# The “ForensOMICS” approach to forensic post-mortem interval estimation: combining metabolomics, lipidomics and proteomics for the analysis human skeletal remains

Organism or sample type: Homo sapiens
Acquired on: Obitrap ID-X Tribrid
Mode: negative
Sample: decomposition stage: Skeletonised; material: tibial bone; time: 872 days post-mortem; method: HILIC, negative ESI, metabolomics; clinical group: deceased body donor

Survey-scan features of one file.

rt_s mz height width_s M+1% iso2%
556 674.490 5.8e4 5 - -
556 704.547 4.5e4 5 57 -
556 677.582 1.2e5 5 44 -
556 592.563 4.9e4 6 - -
557 674.607 6.1e4 6 - -
557 672.491 5.8e4 6 - -
557 1129.671 4.1e4 4 - -
558 831.705 2.8e5 8 61 18
558 729.613 1.6e5 5 61 15
558 784.610 7.6e4 5 42 -
558 724.523 7.0e4 5 50 105
558 820.559 5.5e4 4 51 -
558 700.606 5.4e4 6 - -
558 895.698 4.7e4 6 - -
558 675.610 4.3e4 4 - -
558 917.679 4.3e4 10 - -
559 1180.789 1.2e5 5 84 39
559 987.679 8.2e4 6 50 -
559 644.594 8.0e4 4 50 -
559 756.579 6.2e4 4 48 -
559 650.571 5.1e4 4 47 -
559 672.568 4.9e4 4 - -
559 877.699 4.3e4 4 - -
560 1055.664 4.6e4 18 62 -
560 670.597 4.4e4 5 56 -
560 778.563 3.0e5 6 56 -
560 981.646 1.5e5 5 60 25
560 903.630 5.3e4 4 - -
560 700.505 4.8e4 5 46 -
561 975.629 9.0e4 5 62 -
561 703.596 8.8e4 6 57 -
561 785.649 6.0e4 5 48 -
561 618.579 5.4e4 5 - -
561 730.563 4.1e4 5 50 -
561 1043.616 5.4e4 6 82 -
561 835.645 5.0e4 5 69 -
562 883.736 6.4e4 25 64 -
562 698.506 4.1e4 5 - -
562 1049.633 5.9e4 5 63 -
564 744.633 1.2e5 4 48 -
564 650.866 7.8e4 33 - -
564 734.605 6.6e4 3 47 50
564 588.895 5.8e4 33 - -
564 640.837 5.2e4 25 - -
564 570.844 4.0e4 6 - -
565 572.849 6.3e4 11 - -
566 830.669 6.7e4 5 - -
566 628.871 5.4e4 33 - -
567 1044.753 5.7e4 5 69 -
567 530.885 5.1e4 5 - -
568 727.585 6.3e4 6 55 -
568 524.039 5.1e4 5 - -
569 993.694 1.2e5 11 59 -
569 781.569 6.7e4 11 - -
569 1061.682 5.5e4 10 - -
569 498.846 4.1e4 33 - -
570 657.576 1.1e5 6 39 -
570 1076.696 1.1e5 5 62 43
570 893.697 9.4e4 8 54 -
570 1148.695 9.0e4 5 65 -
570 630.557 2.2e5 5 43 35
570 1154.711 1.8e5 5 66 22
570 727.618 1.1e5 5 45 -
570 874.696 9.7e4 5 62 29
570 972.730 9.4e4 5 86 22
570 822.611 8.7e4 11 - -
570 824.609 6.2e4 6 - -
570 778.615 5.2e4 5 67 -
571 681.506 1.1e5 19 - -
571 840.563 8.4e4 91 71 47
571 834.647 8.2e4 6 - -
571 910.658 6.8e4 5 60 -
571 484.329 4.5e4 28 - -
571 1035.728 4.4e4 5 70 -
571 1144.682 4.1e4 6 46 -
572 693.620 1.3e5 7 - -
572 832.641 1.3e5 6 - -
572 674.583 1.0e5 5 42 51
572 684.612 1.7e5 5 57 13
572 582.878 1.4e5 33 - -
572 708.612 1.2e5 5 - -
572 709.612 9.5e4 5 - -
572 877.551 8.8e4 14 66 -
572 919.597 7.0e4 16 89 55
573 746.590 1.6e5 5 49 17
573 637.587 8.2e4 4 31 -
573 717.612 7.7e4 4 - -
573 698.584 7.6e4 5 59 -
573 811.679 5.1e4 13 79 -
573 745.595 4.2e4 5 - -
573 542.432 4.1e4 5 - -
573 792.578 1.6e5 4 67 25
573 720.556 9.2e4 3 53 19
573 718.853 4.2e4 26 - -
574 644.849 8.9e4 33 - -
575 847.686 6.0e4 5 52 -
575 885.703 1.6e5 6 52 20
575 510.879 5.0e4 32 - -
576 682.591 1.8e5 8 - -
576 766.570 1.4e5 9 57 33
576 861.749 7.7e4 6 75 -
576 694.589 7.3e4 6 - -
576 714.623 4.6e4 5 - -
576 660.591 4.3e4 6 - -
576 721.575 4.5e4 5 - -
577 634.576 5.9e4 4 48 -
577 719.566 5.5e4 13 - -
577 704.618 1.2e5 7 50 -
578 1131.637 1.2e5 6 - -
579 807.623 2.8e5 43 36 -
579 1057.632 2.6e5 6 52 19
579 799.663 2.4e5 5 61 18
579 917.646 2.2e5 6 58 46
579 730.525 1.8e5 3 51 18
579 973.666 1.6e5 6 69 42
579 1125.619 1.4e5 6 59 26
579 985.633 1.3e5 6 52 47
579 837.695 1.1e5 12 56 -
579 1041.654 8.1e4 5 63 38
579 1121.608 4.9e4 7 - -
579 1007.618 4.5e4 6 - -
579 1055.619 4.4e4 5 - -
579 1109.642 4.4e4 6 62 -
579 1047.603 4.0e4 7 95 57
579 640.586 2.2e5 5 38 -
579 872.680 1.1e5 6 55 -
579 876.678 7.8e4 6 - -
579 943.649 5.2e4 5 88 -
579 911.654 4.2e4 6 56 -
579 1199.624 4.2e4 6 - -
580 1063.649 2.3e5 6 65 -
580 1193.607 7.9e4 6 70 -
580 1132.640 6.7e4 6 - -
580 1115.590 4.5e4 6 - -
580 1053.621 6.8e4 6 59 -
580 717.613 5.5e4 5 - -
581 931.615 4.4e4 6 - -
581 1020.752 1.1e5 5 64 -
581 771.636 6.2e4 6 56 -
582 729.544 1.0e5 5 61 -
582 757.461 6.0e4 10 - -
582 714.416 4.9e4 9 - -
582 674.607 4.1e4 5 - -
583 648.592 5.0e4 5 - -
584 728.639 6.6e4 5 55 -
584 482.331 1.1e5 10 - -
584 759.522 9.0e4 75 - -
584 814.698 6.4e4 12 - -
585 411.268 4.8e4 10 - -
585 369.239 2.2e5 10 21 -
587 813.695 9.3e4 13 - -
587 753.602 7.4e4 9 - -
587 796.594 1.8e5 13 - -
587 688.529 1.7e5 5 64 18
587 707.596 1.6e5 11 - -
587 868.633 9.6e4 11 - -
587 1032.752 5.8e4 5 96 -
587 870.631 4.8e4 10 - -
587 754.654 4.8e4 4 - -
587 894.650 4.3e4 9 - -
587 683.504 4.2e4 48 53 -
588 924.672 2.3e5 5 65 21
589 992.657 6.9e4 4 50 -
589 654.602 6.3e4 5 52 -
590 728.537 2.0e5 5 38 12
590 839.710 2.0e5 17 - -
590 726.538 1.7e5 5 46 -
590 736.643 6.0e4 4 51 -
590 690.602 5.7e4 5 51 -
591 861.703 2.9e5 6 53 19
591 786.626 2.2e5 5 43 -
591 822.575 2.0e5 5 46 21
591 758.595 1.6e5 4 63 -
591 750.576 1.6e5 5 43 45
591 828.591 1.5e5 6 63 -
591 705.595 9.9e4 4 65 -
591 800.642 7.5e4 6 52 -
591 818.562 7.0e4 5 55 -
591 698.627 6.9e4 5 - -
591 804.600 5.9e4 6 - -
591 713.413 5.8e4 22 - -
591 940.793 5.7e4 5 71 -
591 628.871 5.4e4 149 - -
591 929.690 5.3e4 6 68 -
591 810.601 5.0e4 5 - -
591 845.634 4.8e4 7 - -
591 777.588 4.5e4 18 - -
591 646.610 2.2e5 5 41 16
591 687.492 9.5e4 4 - -
591 697.799 9.0e4 5 - -
591 693.563 7.2e4 4 - -
591 885.753 6.5e4 23 - -
591 688.486 4.2e4 4 - -
592 859.735 7.0e4 10 69 -
592 692.833 4.1e4 5 - -
593 671.493 7.4e4 3 - -
593 696.613 6.6e4 4 62 -
593 703.523 5.3e4 7 - -
593 930.613 5.0e4 9 - -
593 666.806 4.1e4 4 - -
